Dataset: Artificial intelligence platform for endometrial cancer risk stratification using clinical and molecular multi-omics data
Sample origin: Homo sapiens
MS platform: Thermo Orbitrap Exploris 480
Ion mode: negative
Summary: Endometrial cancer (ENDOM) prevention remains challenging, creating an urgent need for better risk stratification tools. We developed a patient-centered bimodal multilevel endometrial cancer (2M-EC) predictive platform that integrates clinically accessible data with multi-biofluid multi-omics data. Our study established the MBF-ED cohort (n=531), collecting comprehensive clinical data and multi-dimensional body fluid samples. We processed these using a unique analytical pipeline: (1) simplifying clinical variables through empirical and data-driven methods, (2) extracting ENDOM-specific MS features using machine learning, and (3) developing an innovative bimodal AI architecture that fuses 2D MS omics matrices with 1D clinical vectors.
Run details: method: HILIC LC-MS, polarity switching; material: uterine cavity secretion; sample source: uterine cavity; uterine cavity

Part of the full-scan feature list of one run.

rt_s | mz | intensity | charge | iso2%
261 | 581.240 | 2.9e5 | 1 | -
261 | 520.268 | 2.7e5 | 1 | -
262 | 263.097 | 3.2e5 | 1 | -
263 | 227.104 | 1.6e6 | 1 | -
263 | 154.051 | 9.3e5 | 1 | -
263 | 643.289 | 3.6e5 | 1 | -
263 | 127.001 | 3.1e5 | - | -
263 | 183.114 | 2.6e5 | - | -
264 | 119.035 | 1.0e6 | - | -
264 | 621.303 | 8.8e5 | 1 | 10
264 | 111.020 | 5.9e5 | - | -
264 | 95.025 | 5.3e5 | - | -
264 | 99.009 | 2.7e5 | - | -
265 | 112.052 | 4.6e5 | - | -
265 | 818.816 | 3.1e5 | - | -
265 | 597.305 | 1.4e6 | 1 | -
265 | 251.104 | 5.4e5 | 1 | -
266 | 75.009 | 1.1e6 | - | -
266 | 636.388 | 3.1e5 | 1 | -
266 | 172.098 | 3.1e5 | - | -
267 | 595.289 | 1.2e6 | 1 | -
267 | 102.028 | 3.0e5 | - | -
267 | 180.078 | 3.8e5 | - | -
267 | 99.009 | 2.8e5 | - | -
267 | 180.042 | 2.6e5 | - | -
268 | 116.035 | 1.7e6 | 1 | 3
268 | 126.905 | 1.3e6 | - | -
268 | 571.289 | 1.1e6 | 1 | -
268 | 116.929 | 8.1e5 | - | -
268 | 224.068 | 6.2e5 | 1 | -
268 | 175.018 | 2.4e5 | - | -
269 | 183.016 | 1.4e6 | 1 | -
269 | 74.025 | 6.3e5 | - | -
269 | 212.023 | 5.1e5 | - | -
269 | 190.072 | 3.9e5 | - | -
269 | 88.040 | 9.4e5 | - | -
269 | 608.357 | 3.8e5 | 1 | -
269 | 231.135 | 3.3e5 | - | -
270 | 464.302 | 2.9e5 | 1 | -
271 | 102.020 | 7.7e5 | - | -
271 | 115.004 | 1.1e6 | - | -
272 | 158.939 | 4.5e5 | - | -
272 | 87.020 | 3.5e5 | - | -
273 | 75.009 | 1.2e6 | - | -
273 | 109.041 | 5.1e5 | - | -
273 | 142.051 | 4.0e5 | - | -
274 | 130.051 | 2.5e6 | 1 | -
274 | 88.040 | 1.6e6 | - | -
274 | 126.905 | 1.4e6 | - | -
274 | 116.929 | 1.2e6 | - | -
274 | 472.278 | 3.7e5 | 1 | -
275 | 122.976 | 7.9e5 | - | -
275 | 87.020 | 7.1e5 | - | -
275 | 351.133 | 1.2e6 | 1 | -
275 | 222.030 | 4.9e5 | - | -
275 | 249.049 | 4.8e5 | - | -
276 | 246.075 | 2.2e6 | 1 | -
276 | 73.030 | 6.8e5 | - | -
276 | 237.126 | 5.4e5 | 1 | -
277 | 196.029 | 1.1e6 | 1 | -
277 | 385.162 | 1.1e6 | 1 | -
277 | 283.078 | 1.0e6 | 1 | -
277 | 72.009 | 6.4e5 | - | -
277 | 262.049 | 3.4e5 | - | -
277 | 787.457 | 3.2e5 | - | -
277 | 220.083 | 2.8e5 | - | -
277 | 345.192 | 2.6e5 | - | -
277 | 87.020 | 9.4e5 | - | -
277 | 225.065 | 9.2e5 | 1 | -
277 | 367.106 | 3.8e5 | - | -
277 | 100.040 | 3.8e5 | - | -
277 | 427.172 | 3.1e5 | - | -
277 | 165.069 | 2.4e5 | - | -
278 | 243.099 | 6.9e5 | - | -
278 | 390.143 | 6.4e5 | 1 | -
278 | 116.051 | 5.4e5 | - | -
278 | 261.042 | 3.1e5 | - | -
278 | 152.002 | 2.6e5 | - | -
278 | 745.948 | 2.6e5 | - | -
278 | 424.173 | 2.5e5 | - | -
279 | 285.086 | 6.7e5 | - | -
279 | 283.130 | 2.7e5 | - | -
279 | 190.051 | 1.8e6 | 1 | -
279 | 115.004 | 1.1e6 | - | -
279 | 144.046 | 9.3e5 | - | -
279 | 187.109 | 8.2e5 | - | -
279 | 241.039 | 5.0e5 | - | -
279 | 78.919 | 3.2e5 | - | -
280 | 300.040 | 3.6e5 | - | -
280 | 201.088 | 2.8e5 | - | -
281 | 469.145 | 2.4e5 | - | -
281 | 146.061 | 9.4e5 | 1 | -
281 | 74.025 | 8.1e5 | - | -
281 | 207.078 | 7.4e5 | 1 | -
281 | 364.088 | 4.9e5 | - | -
281 | 99.009 | 3.2e5 | - | -
282 | 201.124 | 1.0e6 | 1 | -
282 | 122.976 | 7.1e5 | - | -
282 | 295.140 | 6.0e5 | - | -
282 | 317.148 | 5.3e5 | - | -
282 | 447.173 | 3.2e5 | - | -
282 | 150.042 | 2.9e5 | - | -
282 | 185.057 | 2.7e5 | - | -
282 | 298.141 | 2.6e5 | - | -
283 | 261.055 | 5.5e5 | 1 | -
283 | 339.166 | 5.3e5 | 1 | -
283 | 113.072 | 4.7e5 | - | -
283 | 340.043 | 4.5e5 | - | -
283 | 253.144 | 4.1e5 | - | -
283 | 217.030 | 2.8e5 | - | -
283 | 213.094 | 2.8e5 | - | -
283 | 253.135 | 2.8e5 | - | -
283 | 308.187 | 2.7e5 | - | -
283 | 134.895 | 1.3e6 | - | -
283 | 184.073 | 1.2e6 | 1 | 8
283 | 390.006 | 1.1e6 | - | -
283 | 257.043 | 8.1e5 | 1 | -
283 | 243.160 | 6.3e5 | 1 | -
283 | 258.075 | 5.8e5 | - | -
283 | 228.064 | 4.8e5 | - | -
283 | 136.892 | 4.8e5 | - | -
283 | 435.161 | 4.2e5 | - | -
283 | 221.067 | 3.7e5 | - | -
283 | 369.276 | 3.3e5 | - | -
283 | 168.067 | 2.5e5 | - | -
284 | 631.241 | 2.7e6 | 1 | 9
284 | 215.033 | 8.8e5 | - | -
284 | 222.098 | 8.5e5 | - | -
284 | 157.062 | 8.3e5 | - | -
284 | 217.119 | 7.9e5 | 1 | -
284 | 383.161 | 6.5e5 | 1 | -
284 | 293.176 | 5.3e5 | 1 | -
284 | 146.046 | 5.0e5 | - | -
284 | 390.081 | 4.2e5 | - | -
284 | 80.917 | 3.7e5 | - | -
284 | 417.100 | 3.1e5 | - | -
285 | 283.164 | 1.5e6 | 1 | -
285 | 383.192 | 5.6e5 | 1 | -
285 | 172.062 | 5.5e5 | - | -
285 | 539.250 | 5.0e5 | - | -
285 | 112.040 | 4.9e5 | - | -
285 | 299.138 | 4.7e5 | - | -
285 | 251.114 | 4.2e5 | - | -
285 | 653.223 | 2.4e5 | 1 | -
285 | 212.090 | 2.9e6 | - | -
285 | 74.025 | 1.2e6 | - | -
285 | 302.172 | 3.8e5 | - | -
285 | 188.046 | 2.9e5 | - | -
285 | 787.846 | 2.6e5 | - | -
285 | 310.174 | 2.5e5 | - | -
286 | 850.842 | 1.2e6 | 1 | 6
286 | 823.823 | 5.9e5 | 1 | 36
286 | 427.218 | 4.8e5 | 1 | -
286 | 442.231 | 3.3e5 | - | -
287 | 75.009 | 2.2e6 | - | -
287 | 152.996 | 4.5e5 | - | -
287 | 206.155 | 4.1e5 | - | -
287 | 146.082 | 3.5e5 | - | -
287 | 471.245 | 3.4e5 | 1 | -
287 | 423.162 | 3.0e5 | - | -
287 | 160.062 | 2.7e6 | 1 | -
287 | 88.040 | 1.1e6 | - | -
287 | 515.271 | 2.4e5 | - | -
288 | 103.040 | 2.1e6 | - | -
288 | 90.028 | 7.2e5 | - | -
288 | 481.204 | 3.8e5 | - | -
288 | 150.013 | 2.4e5 | - | -
289 | 119.035 | 8.6e5 | - | -
289 | 99.009 | 2.7e5 | - | -
290 | 318.029 | 3.3e5 | - | -
290 | 136.007 | 3.3e5 | - | -
291 | 126.905 | 2.3e6 | - | -
291 | 267.010 | 3.4e5 | - | -
291 | 970.886 | 3.3e5 | 1 | -
292 | 305.018 | 6.0e5 | - | -
292 | 216.051 | 2.9e5 | - | -
292 | 524.244 | 2.7e5 | - | -
293 | 165.005 | 1.6e6 | 1 | -
293 | 337.044 | 1.0e6 | 1 | -
293 | 403.027 | 5.3e5 | 1 | -
293 | 608.048 | 4.0e5 | - | -
293 | 592.075 | 3.9e5 | 1 | -
293 | 409.147 | 3.2e5 | - | -
293 | 112.015 | 3.0e5 | - | -
293 | 387.053 | 1.8e6 | 1 | -
293 | 126.020 | 1.2e6 | - | -
293 | 82.030 | 6.1e5 | - | -
293 | 183.029 | 4.7e5 | - | -
293 | 195.044 | 3.0e5 | - | -
293 | 204.014 | 3.0e5 | - | -
294 | 75.009 | 1.7e6 | - | -
294 | 96.020 | 1.6e6 | - | -
294 | 128.072 | 1.2e6 | 1 | -
294 | 111.031 | 3.1e5 | - | -
294 | 292.130 | 2.7e5 | - | -
294 | 84.009 | 2.6e5 | - | -
295 | 179.997 | 1.1e6 | 1 | 6
295 | 226.039 | 6.3e5 | 1 | -
295 | 226.058 | 3.8e5 | - | -
295 | 154.037 | 2.5e5 | - | -
